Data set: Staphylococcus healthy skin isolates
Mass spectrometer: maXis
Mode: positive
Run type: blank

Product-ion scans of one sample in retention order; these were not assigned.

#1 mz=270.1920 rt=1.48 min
{"x": [84.957, 96.088, 123.955, 158.081, 211.110, 211.145, 212.136, 217.109, 239.151, 253.160, 255.169, 257.238, 270.191],
 "rel": [13, 4, 7, 14, 17, 67, 13, 10, 10, 11, 12, 9, 100]}

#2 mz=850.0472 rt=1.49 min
{"x": [212.918, 225.010, 232.936, 235.969, 241.946, 245.938, 248.885, 248.908, 286.155, 299.918, 359.939, 391.061, 398.038, 402.114, 405.123, 411.937, 431.941, 456.942, 521.008, 522.311, 543.962, 544.842, 563.961, 583.983, 675.874, 675.970, 676.974, 695.874, 696.025, 807.703, 807.753, 807.856, 808.003, 808.998, 810.004, 850.052],
 "rel": [3, 4, 4, 3, 5, 9, 3, 3, 3, 6, 3, 5, 4, 3, 4, 3, 6, 3, 3, 3, 10, 3, 5, 3, 5, 12, 5, 3, 3, 3, 3, 5, 100, 16, 3, 34]}

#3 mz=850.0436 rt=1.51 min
{"x": [173.967, 179.982, 208.973, 213.010, 246.060, 260.988, 299.913, 319.939, 348.971, 359.943, 411.937, 411.968, 413.940, 431.950, 444.876, 451.964, 453.928, 471.960, 543.949, 544.937, 563.971, 565.967, 583.980, 655.985, 675.974, 692.139, 789.975, 790.966, 807.622, 807.776, 807.851, 807.896, 808.005, 808.993, 809.990, 850.052],
 "rel": [3, 3, 3, 2, 3, 2, 2, 6, 3, 2, 7, 2, 2, 3, 3, 5, 3, 2, 6, 2, 4, 3, 4, 3, 17, 2, 3, 3, 3, 2, 8, 7, 100, 20, 3, 49]}

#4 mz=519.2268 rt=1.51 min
{"x": [148.059, 149.073, 159.080, 214.127, 215.125, 215.148, 234.917, 241.076, 243.122, 247.107, 250.897, 259.069, 277.098, 289.100, 316.124, 319.099, 320.938, 326.175, 340.098, 351.932, 354.167, 361.168, 372.135, 372.176, 447.235, 453.967, 477.953, 482.742, 484.570, 493.807, 499.172, 502.240, 507.502, 516.258, 519.224],
 "rel": [21, 30, 32, 15, 17, 11, 22, 14, 46, 17, 19, 34, 31, 12, 25, 15, 15, 18, 16, 10, 14, 10, 36, 38, 27, 14, 6, 12, 4, 12, 20, 8, 19, 17, 100]}

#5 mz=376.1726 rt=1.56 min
{"x": [86.093, 130.050, 132.102, 136.072, 155.183, 172.041, 173.089, 182.040, 198.137, 209.104, 217.077, 227.068, 229.122, 233.130, 235.146, 241.085, 241.129, 243.135, 245.077, 246.058, 246.078, 248.147, 261.100, 261.119, 263.147, 294.137, 312.128, 339.060, 357.178, 358.132, 359.140, 360.150, 369.060, 374.162, 374.214, 376.174],
 "rel": [11, 10, 50, 19, 10, 15, 9, 13, 14, 8, 24, 26, 15, 9, 8, 11, 12, 33, 100, 7, 13, 11, 8, 7, 14, 11, 9, 8, 11, 18, 11, 11, 7, 11, 8, 48]}

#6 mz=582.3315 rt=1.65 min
{"x": [129.103, 130.104, 145.103, 167.077, 202.126, 215.148, 216.143, 222.144, 225.095, 227.102, 240.069, 240.141, 241.142, 242.146, 247.123, 254.005, 265.129, 266.023, 328.112, 333.165, 334.073, 343.239, 344.181, 353.032, 367.050, 368.183, 379.223, 380.155, 385.170, 422.180, 470.103, 484.213, 536.322, 564.317, 580.202, 582.327],
 "rel": [35, 10, 12, 13, 10, 21, 16, 6, 9, 10, 10, 16, 12, 10, 9, 7, 8, 7, 11, 11, 7, 14, 16, 7, 15, 17, 11, 8, 7, 15, 12, 10, 7, 8, 9, 100]}

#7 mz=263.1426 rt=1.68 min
{"x": [86.094, 87.096, 102.115, 110.067, 132.101, 147.116, 150.057, 157.136, 166.056, 166.086, 185.120, 185.136, 214.090, 226.155, 227.102, 227.116, 234.184, 238.997, 244.126, 244.158, 244.177, 245.083, 246.104, 253.139],
 "rel": [22, 14, 10, 16, 12, 15, 14, 100, 19, 14, 19, 19, 10, 11, 7, 8, 9, 13, 20, 20, 32, 6, 11, 10]}

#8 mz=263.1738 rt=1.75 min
{"x": [128.111, 146.093, 157.134, 166.078, 185.137, 242.093, 244.169, 245.095],
 "rel": [19, 27, 55, 31, 41, 24, 87, 100]}

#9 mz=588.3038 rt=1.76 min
{"x": [182.058, 185.055, 187.109, 198.093, 202.062, 203.071, 232.093, 244.127, 245.028, 250.085, 257.131, 259.103, 264.118, 268.086, 275.139, 285.119, 286.174, 303.095, 303.129, 305.093, 316.127, 350.058, 356.179, 357.209, 366.173, 367.182, 384.161, 384.190, 402.143, 402.203, 403.202, 404.195, 441.162, 469.203, 572.236, 586.245],
 "rel": [8, 9, 55, 10, 8, 13, 7, 10, 12, 9, 11, 9, 9, 15, 25, 43, 14, 9, 30, 10, 14, 13, 21, 12, 9, 8, 12, 12, 18, 100, 10, 8, 9, 8, 10, 16]}

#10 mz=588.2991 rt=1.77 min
{"x": [136.080, 174.092, 178.095, 187.107, 198.083, 199.074, 202.080, 203.055, 203.090, 218.074, 225.127, 241.101, 268.109, 285.118, 285.347, 286.089, 286.119, 287.103, 290.127, 303.131, 313.152, 326.041, 367.181, 374.198, 375.181, 384.156, 384.197, 386.152, 387.137, 391.196, 402.198, 403.170, 422.165, 494.651, 586.100, 588.301],
 "rel": [12, 17, 9, 77, 15, 11, 23, 11, 8, 8, 11, 8, 9, 49, 8, 20, 9, 10, 9, 28, 8, 9, 9, 9, 12, 13, 29, 9, 9, 12, 100, 12, 8, 9, 9, 45]}

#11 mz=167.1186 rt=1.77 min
{"x": [106.028, 120.934, 123.043, 144.005, 167.119],
 "rel": [28, 12, 5, 28, 100]}

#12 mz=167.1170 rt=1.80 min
{"x": [86.085, 88.862, 120.129, 124.090, 137.081, 143.997, 144.953, 151.124, 167.118],
 "rel": [33, 21, 9, 37, 35, 33, 25, 18, 100]}

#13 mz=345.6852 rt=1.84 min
{"x": [86.081, 86.098, 87.087, 106.018, 106.050, 122.077, 130.086, 133.109, 134.039, 142.122, 147.117, 150.055, 157.094, 169.115, 170.134, 171.079, 173.133, 187.142, 189.085, 190.963, 203.132, 209.099, 215.143, 216.101, 229.108, 242.095, 244.087, 244.122, 254.120, 261.098, 262.139, 286.112, 288.114, 344.144, 344.174, 345.687],
 "rel": [23, 82, 15, 16, 29, 15, 18, 19, 19, 14, 19, 17, 14, 24, 19, 16, 30, 56, 16, 19, 14, 14, 22, 25, 28, 17, 23, 25, 19, 22, 100, 15, 17, 16, 32, 21]}

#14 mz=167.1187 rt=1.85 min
{"x": [120.046, 120.077, 121.082, 143.997, 150.052, 162.012, 167.115],
 "rel": [25, 23, 27, 45, 25, 12, 100]}

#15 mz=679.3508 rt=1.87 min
{"x": [147.078, 221.091, 227.107, 234.053, 235.120, 243.137, 244.127, 245.113, 245.131, 250.094, 253.153, 255.069, 261.908, 266.086, 266.132, 267.132, 287.132, 288.104, 290.162, 300.179, 322.096, 323.147, 324.144, 325.091, 402.137, 407.209, 408.233, 409.201, 436.142, 436.240, 506.302, 555.211, 577.270, 662.278, 676.283, 679.342],
 "rel": [10, 13, 10, 14, 16, 11, 32, 15, 11, 10, 13, 12, 12, 11, 40, 18, 12, 11, 14, 11, 13, 11, 14, 10, 17, 10, 33, 11, 12, 48, 12, 10, 10, 12, 11, 100]}

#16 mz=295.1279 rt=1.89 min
{"x": [115.051, 120.079, 130.058, 131.052, 136.064, 157.094, 165.060, 166.087, 183.104, 183.152, 185.124, 186.945, 204.013, 226.105, 232.101, 233.091, 244.135, 247.095, 249.104, 267.047],
 "rel": [28, 45, 32, 14, 12, 17, 22, 100, 14, 20, 9, 15, 16, 8, 27, 18, 14, 20, 20, 15]}

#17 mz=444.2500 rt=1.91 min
{"x": [146.992, 147.075, 148.081, 169.131, 183.145, 184.161, 185.058, 185.163, 187.051, 197.085, 197.130, 205.116, 209.121, 225.111, 226.055, 230.114, 231.094, 244.131, 245.078, 245.106, 245.119, 258.107, 263.106, 303.091, 310.173, 310.208, 341.215, 357.212, 363.046, 383.309, 394.183, 417.159, 441.225, 442.143, 442.269, 444.245],
 "rel": [4, 12, 7, 5, 4, 4, 5, 5, 4, 3, 4, 4, 4, 4, 5, 28, 7, 100, 3, 4, 5, 5, 3, 4, 3, 7, 4, 4, 3, 3, 4, 5, 3, 4, 28, 12]}

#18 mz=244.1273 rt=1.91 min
{"x": [86.095, 102.092, 130.043, 147.119, 154.080, 157.108, 160.994, 215.134, 226.135, 227.169, 234.808, 244.128],
 "rel": [36, 22, 27, 24, 22, 33, 23, 18, 16, 52, 21, 100]}

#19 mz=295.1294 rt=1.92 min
{"x": [120.076, 127.040, 136.063, 148.055, 166.047, 166.086, 167.051, 178.137, 182.045, 186.077, 191.092, 193.066, 202.107, 219.157, 232.104, 233.103, 241.135, 244.140, 250.160, 278.054, 278.092, 293.127],
 "rel": [30, 13, 13, 20, 10, 100, 14, 20, 15, 14, 7, 6, 8, 13, 16, 15, 14, 8, 12, 14, 20, 10]}

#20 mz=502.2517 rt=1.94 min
{"x": [118.076, 175.099, 197.147, 205.131, 221.106, 226.114, 227.102, 229.116, 229.142, 231.059, 232.127, 233.131, 239.106, 240.098, 243.171, 244.129, 245.084, 260.136, 261.125, 262.104, 283.100, 288.131, 299.170, 300.153, 301.149, 344.175, 345.195, 352.068, 356.098, 379.172, 395.185, 446.702, 484.261, 497.187, 500.301, 502.256],
 "rel": [18, 17, 23, 21, 16, 19, 23, 16, 21, 20, 17, 34, 20, 19, 14, 62, 17, 15, 33, 16, 21, 16, 24, 18, 32, 100, 28, 17, 18, 17, 19, 17, 18, 16, 17, 65]}

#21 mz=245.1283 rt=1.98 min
{"x": [86.091, 120.083, 154.056, 175.078, 182.048, 183.156, 217.131, 218.136, 229.132],
 "rel": [53, 46, 79, 26, 44, 45, 100, 42, 35]}

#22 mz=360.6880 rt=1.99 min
{"x": [106.054, 116.072, 129.098, 150.071, 180.066, 189.080, 189.128, 193.017, 197.129, 199.066, 199.183, 200.175, 209.095, 227.065, 227.175, 240.143, 245.115, 251.140, 253.132, 258.147, 263.123, 272.198, 278.113, 282.119, 290.123, 291.087, 299.161, 312.176, 313.157, 324.206, 338.088, 341.162, 343.158, 343.219, 359.186, 360.685],
 "rel": [23, 100, 35, 19, 21, 28, 27, 23, 24, 25, 27, 33, 32, 23, 41, 31, 19, 39, 40, 22, 28, 24, 21, 19, 18, 19, 23, 18, 17, 19, 20, 19, 22, 27, 31, 27]}

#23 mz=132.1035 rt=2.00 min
{"x": [86.091, 132.101],
 "rel": [18, 100]}

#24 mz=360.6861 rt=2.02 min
{"x": [84.044, 110.071, 112.087, 116.071, 117.070, 120.068, 129.105, 130.054, 134.044, 152.137, 156.061, 159.117, 160.074, 166.068, 176.121, 180.114, 181.053, 184.999, 208.163, 214.109, 221.007, 221.140, 227.173, 235.121, 244.132, 251.147, 252.147, 274.104, 292.153, 304.162, 312.163, 314.137, 317.115, 333.053, 337.150, 360.683],
 "rel": [17, 53, 36, 100, 22, 30, 31, 22, 47, 27, 34, 24, 18, 27, 28, 22, 20, 26, 20, 27, 22, 25, 22, 19, 19, 20, 18, 18, 33, 18, 21, 20, 24, 31, 20, 93]}

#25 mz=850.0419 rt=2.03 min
{"x": [175.003, 204.103, 210.109, 228.912, 229.919, 237.940, 244.102, 245.079, 248.915, 256.968, 257.936, 299.924, 304.140, 308.945, 329.928, 349.095, 359.947, 403.963, 429.954, 437.199, 471.979, 475.181, 488.216, 491.190, 523.829, 529.219, 563.959, 563.988, 576.243, 583.974, 675.979, 693.994, 807.798, 808.005, 809.006, 810.007],
 "rel": [4, 4, 4, 5, 4, 5, 4, 8, 5, 5, 4, 4, 5, 4, 4, 4, 14, 4, 4, 4, 5, 5, 4, 4, 4, 4, 5, 5, 4, 5, 15, 7, 7, 100, 17, 6]}

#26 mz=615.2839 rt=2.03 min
{"x": [103.047, 129.103, 167.117, 181.073, 195.107, 199.103, 205.098, 209.088, 222.121, 227.097, 231.062, 239.072, 240.125, 243.998, 247.110, 248.112, 255.115, 270.120, 271.122, 284.063, 286.126, 287.141, 292.173, 302.125, 318.146, 337.197, 341.163, 351.166, 363.179, 369.033, 369.179, 370.175, 417.166, 460.141, 462.148, 615.282],
 "rel": [3, 9, 3, 4, 9, 3, 5, 4, 4, 3, 3, 3, 11, 3, 63, 8, 3, 3, 4, 4, 5, 7, 3, 3, 4, 3, 3, 5, 4, 4, 14, 5, 3, 3, 3, 100]}

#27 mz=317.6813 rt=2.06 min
{"x": [84.048, 102.051, 116.074, 129.107, 130.045, 136.074, 143.097, 147.076, 148.073, 165.075, 176.101, 181.100, 183.127, 199.110, 204.111, 205.097, 224.134, 225.127, 226.119, 227.115, 229.141, 235.135, 244.127, 244.161, 245.120, 248.140, 255.112, 264.143, 283.093, 286.145, 286.170, 292.164, 295.125, 300.165, 309.669, 317.683],
 "rel": [11, 10, 31, 20, 13, 78, 10, 30, 9, 9, 10, 22, 9, 11, 9, 15, 9, 10, 17, 37, 10, 15, 100, 44, 11, 12, 48, 10, 10, 13, 25, 18, 9, 23, 9, 18]}

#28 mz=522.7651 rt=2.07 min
{"x": [86.100, 146.096, 181.136, 185.089, 199.117, 212.104, 214.157, 229.162, 235.095, 236.108, 240.114, 240.132, 241.144, 242.134, 243.153, 244.166, 245.072, 247.111, 257.161, 285.226, 286.138, 298.136, 302.125, 314.124, 327.178, 332.143, 333.144, 337.160, 351.162, 369.204, 373.188, 386.190, 455.222, 472.242, 496.236, 501.236],
 "rel": [33, 21, 51, 55, 24, 23, 21, 24, 33, 21, 21, 35, 23, 27, 30, 32, 29, 21, 35, 21, 26, 21, 26, 35, 31, 100, 28, 21, 24, 21, 50, 28, 24, 23, 26, 29]}

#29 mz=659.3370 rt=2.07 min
{"x": [131.125, 183.100, 187.080, 200.902, 213.145, 220.111, 226.129, 227.062, 240.094, 243.109, 244.069, 244.094, 244.125, 276.122, 280.093, 299.062, 302.125, 306.111, 306.159, 336.069, 340.187, 341.225, 344.156, 356.111, 373.128, 384.192, 391.158, 392.155, 401.196, 401.259, 433.143, 450.228, 462.170, 472.250, 656.320, 657.302],
 "rel": [38, 42, 34, 35, 45, 43, 41, 36, 46, 100, 39, 58, 48, 46, 41, 36, 36, 38, 34, 36, 70, 43, 41, 62, 74, 44, 36, 47, 41, 57, 37, 45, 43, 36, 52, 73]}

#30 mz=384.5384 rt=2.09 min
{"x": [101.070, 102.051, 110.072, 129.065, 138.059, 155.093, 166.063, 180.109, 183.147, 186.131, 199.096, 208.110, 213.122, 214.122, 217.069, 217.116, 221.098, 229.153, 235.118, 244.166, 248.116, 249.097, 250.094, 266.125, 267.127, 271.125, 276.109, 296.123, 296.164, 314.174, 315.162, 315.657, 317.181, 318.151, 345.176, 363.175],
 "rel": [20, 11, 51, 12, 12, 14, 9, 14, 9, 16, 14, 12, 10, 12, 10, 92, 16, 28, 36, 35, 12, 29, 12, 100, 13, 10, 9, 10, 58, 39, 17, 11, 11, 12, 18, 31]}

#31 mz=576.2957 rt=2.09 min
{"x": [101.071, 155.093, 163.109, 176.086, 183.151, 187.105, 200.115, 202.110, 213.120, 217.120, 218.122, 219.113, 226.116, 235.120, 239.142, 248.109, 249.082, 266.083, 266.124, 314.171, 315.170, 323.170, 324.146, 331.156, 345.153, 345.179, 363.174, 364.175, 391.174, 428.211, 431.242, 500.237, 517.274, 545.325, 573.182, 576.303],
 "rel": [7, 7, 6, 10, 9, 15, 10, 10, 15, 68, 11, 11, 12, 38, 7, 8, 10, 11, 52, 100, 29, 8, 6, 13, 8, 10, 33, 6, 7, 15, 7, 15, 6, 10, 7, 36]}

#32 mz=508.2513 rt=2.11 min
{"x": [102.050, 110.071, 136.075, 141.070, 164.076, 169.097, 186.104, 199.145, 207.118, 209.101, 223.104, 227.100, 228.112, 234.074, 235.092, 235.112, 242.115, 245.110, 264.128, 265.118, 280.135, 307.181, 333.162, 352.134, 359.243, 360.179, 363.187, 391.209, 392.207, 420.172, 420.206, 441.169, 462.245, 506.255, 506.297, 508.251],
 "rel": [4, 23, 4, 5, 4, 3, 4, 3, 4, 8, 5, 13, 10, 4, 5, 4, 3, 4, 4, 4, 4, 3, 4, 3, 4, 3, 4, 14, 4, 3, 4, 4, 3, 3, 5, 100]}

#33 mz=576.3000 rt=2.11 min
{"x": [155.093, 175.104, 191.131, 201.096, 213.119, 217.117, 218.118, 226.124, 235.111, 236.123, 245.135, 248.115, 249.098, 266.129, 267.131, 304.119, 312.153, 314.171, 315.165, 316.176, 323.168, 331.166, 339.204, 344.185, 363.178, 365.182, 391.175, 421.229, 428.213, 500.189, 500.238, 508.260, 517.271, 545.324, 546.318, 573.293],
 "rel": [7, 7, 6, 7, 7, 60, 9, 9, 27, 6, 13, 8, 14, 51, 8, 8, 6, 100, 23, 7, 7, 13, 8, 8, 31, 9, 11, 8, 18, 6, 15, 9, 6, 12, 7, 10]}

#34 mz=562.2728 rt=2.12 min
{"x": [164.045, 164.101, 177.997, 187.110, 191.085, 195.112, 196.084, 207.094, 211.141, 213.121, 214.014, 215.127, 217.137, 228.157, 235.129, 237.998, 244.126, 245.055, 249.070, 254.131, 256.098, 261.133, 262.116, 273.114, 282.154, 296.196, 297.101, 312.206, 314.027, 332.157, 356.099, 362.161, 415.210, 441.203, 455.260, 544.247],
 "rel": [36, 41, 39, 100, 39, 57, 45, 42, 36, 64, 44, 70, 55, 50, 50, 39, 50, 43, 53, 53, 37, 41, 48, 37, 40, 44, 39, 39, 43, 55, 48, 42, 38, 57, 42, 67]}

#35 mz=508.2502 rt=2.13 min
{"x": [110.071, 129.105, 141.104, 166.028, 179.047, 181.109, 186.095, 209.107, 210.098, 212.130, 213.127, 227.018, 227.072, 227.112, 229.765, 244.166, 253.122, 256.154, 281.156, 284.095, 292.133, 304.147, 305.131, 311.208, 330.270, 373.190, 391.193, 392.186, 407.125, 419.200, 420.199, 433.169, 476.175, 489.235, 506.301, 508.253],
 "rel": [7, 3, 3, 3, 3, 6, 3, 5, 2, 2, 2, 4, 2, 12, 2, 3, 3, 3, 3, 2, 2, 3, 2, 5, 2, 3, 6, 3, 3, 7, 2, 2, 2, 2, 7, 100]}

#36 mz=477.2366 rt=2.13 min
{"x": [150.088, 151.061, 156.071, 157.065, 159.083, 168.059, 180.046, 183.147, 185.157, 200.073, 203.097, 206.117, 214.046, 216.132, 229.155, 230.146, 245.125, 247.119, 249.093, 253.104, 294.197, 327.179, 342.241, 345.087, 345.142, 356.221, 370.194, 376.185, 382.052, 387.203, 413.253, 455.224, 456.258, 474.228, 474.280, 475.231],
 "rel": [7, 7, 8, 7, 7, 22, 9, 12, 9, 11, 11, 10, 9, 7, 100, 12, 7, 7, 41, 10, 7, 7, 7, 7, 7, 8, 7, 7, 7, 8, 12, 7, 7, 13, 11, 8]}

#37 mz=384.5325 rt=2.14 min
{"x": [101.073, 110.070, 138.067, 147.116, 155.085, 167.084, 168.059, 169.132, 176.086, 179.051, 194.107, 195.078, 208.107, 209.087, 210.069, 213.081, 217.124, 221.104, 226.125, 229.156, 231.092, 244.165, 245.167, 247.134, 249.082, 252.147, 259.066, 266.121, 277.082, 286.179, 297.161, 301.168, 302.165, 314.171, 363.175, 363.231],
 "rel": [53, 79, 19, 22, 18, 29, 19, 24, 19, 23, 20, 42, 23, 19, 20, 36, 97, 19, 19, 25, 18, 100, 21, 22, 32, 22, 47, 41, 30, 23, 22, 19, 18, 47, 35, 20]}

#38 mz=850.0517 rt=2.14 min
{"x": [185.931, 225.056, 228.911, 237.948, 240.057, 245.940, 248.927, 266.909, 267.137, 299.920, 317.952, 319.901, 328.967, 359.961, 431.946, 441.991, 468.520, 477.197, 477.223, 513.143, 523.949, 528.155, 537.227, 543.972, 563.971, 564.943, 675.920, 675.969, 693.993, 696.006, 807.866, 808.006, 808.983, 809.032, 810.015, 850.051],
 "rel": [5, 6, 7, 5, 6, 12, 5, 5, 5, 8, 7, 5, 8, 5, 8, 5, 5, 5, 5, 6, 10, 6, 5, 19, 9, 5, 7, 8, 7, 10, 6, 100, 12, 8, 5, 24]}

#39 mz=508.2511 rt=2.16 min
{"x": [86.096, 110.073, 111.069, 166.061, 181.101, 198.125, 209.099, 210.072, 223.159, 227.112, 228.115, 233.139, 234.132, 240.089, 241.072, 254.160, 262.078, 278.137, 279.140, 336.151, 373.186, 375.205, 376.106, 377.115, 387.187, 391.201, 392.211, 419.201, 421.185, 428.222, 437.081, 437.210, 474.182, 490.231, 506.269, 508.250],
 "rel": [1, 10, 2, 2, 2, 1, 2, 1, 2, 21, 5, 3, 1, 2, 2, 2, 2, 1, 2, 1, 2, 1, 1, 1, 1, 9, 3, 8, 1, 2, 1, 3, 2, 1, 2, 100]}

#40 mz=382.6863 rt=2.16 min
{"x": [101.064, 102.059, 110.068, 120.083, 129.105, 148.064, 165.077, 167.081, 169.135, 177.103, 178.052, 183.147, 185.093, 189.110, 195.077, 196.059, 197.070, 197.132, 199.107, 216.136, 217.113, 229.152, 231.080, 238.124, 244.097, 244.165, 245.171, 249.097, 259.073, 277.084, 277.174, 286.179, 312.795, 341.140, 363.177, 374.139],
 "rel": [12, 17, 12, 10, 9, 10, 9, 16, 15, 13, 31, 30, 14, 16, 25, 11, 14, 28, 13, 11, 27, 11, 11, 14, 11, 100, 13, 21, 27, 22, 9, 25, 14, 10, 11, 12]}
